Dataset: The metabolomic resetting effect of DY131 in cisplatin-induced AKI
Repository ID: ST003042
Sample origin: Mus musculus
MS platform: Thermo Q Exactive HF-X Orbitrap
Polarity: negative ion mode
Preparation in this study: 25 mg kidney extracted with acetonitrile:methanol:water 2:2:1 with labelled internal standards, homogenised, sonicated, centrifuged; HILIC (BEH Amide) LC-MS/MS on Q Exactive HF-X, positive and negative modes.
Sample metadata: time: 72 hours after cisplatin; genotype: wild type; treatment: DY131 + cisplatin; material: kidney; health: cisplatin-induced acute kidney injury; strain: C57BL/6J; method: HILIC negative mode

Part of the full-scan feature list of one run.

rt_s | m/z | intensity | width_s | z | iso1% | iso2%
38 | 251.201 | 1.2e6 | 4 | - | - | -
38 | 241.217 | 1.1e6 | 3 | - | - | -
38 | 493.149 | 1.0e6 | 3 | - | - | -
38 | 199.169 | 1.0e6 | 5 | - | - | -
38 | 467.152 | 7.2e5 | 3 | - | - | -
38 | 443.152 | 7.1e5 | 4 | - | - | -
38 | 337.311 | 6.3e5 | 4 | - | - | -
38 | 419.152 | 6.2e5 | 4 | - | - | -
38 | 469.148 | 6.1e5 | 3 | - | - | -
38 | 295.264 | 5.6e5 | 3 | - | - | -
38 | 223.170 | 5.5e5 | 4 | - | - | -
38 | 555.272 | 4.8e5 | 4 | - | - | -
38 | 365.342 | 4.0e5 | 4 | - | - | -
38 | 171.138 | 3.8e5 | 6 | - | - | -
39 | 254.981 | 7.8e7 | 4 | - | - | -
39 | 175.024 | 4.2e6 | 3 | - | - | -
39 | 308.267 | 1.1e6 | 4 | - | - | -
40 | 850.595 | 4.0e6 | 4 | - | - | -
40 | 864.573 | 3.6e6 | 4 | - | - | -
40 | 840.577 | 1.5e6 | 4 | - | - | -
40 | 788.521 | 6.9e5 | 4 | - | - | -
40 | 892.609 | 5.8e5 | 4 | 1 | 53 | -
40 | 890.587 | 2.8e5 | 4 | - | - | -
41 | 765.528 | 4.8e5 | 4 | - | - | -
42 | 112.987 | 4.0e5 | 6 | - | - | -
42 | 158.060 | 3.7e5 | 9 | - | - | -
42 | 101.060 | 3.0e5 | 9 | - | - | -
43 | 114.935 | 4.3e5 | 4 | - | - | -
43 | 134.046 | 3.2e5 | 5 | - | - | -
44 | 865.501 | 8.9e6 | 5 | 1 | 54 | 21
44 | 263.023 | 1.3e6 | 5 | 1 | 10 | -
44 | 302.220 | 5.3e5 | 7 | - | - | -
45 | 269.248 | 7.5e5 | 5 | - | - | -
45 | 483.115 | 6.0e5 | 7 | 1 | 19 | -
45 | 273.018 | 3.7e5 | 7 | - | - | -
46 | 255.232 | 6.6e7 | 4 | 1 | 17 | 1
46 | 253.217 | 5.0e6 | 4 | 1 | 16 | -
46 | 817.499 | 4.6e6 | 4 | 1 | 56 | -
46 | 819.516 | 3.0e6 | 4 | 1 | 44 | 17
46 | 793.500 | 6.6e5 | 4 | 1 | 47 | -
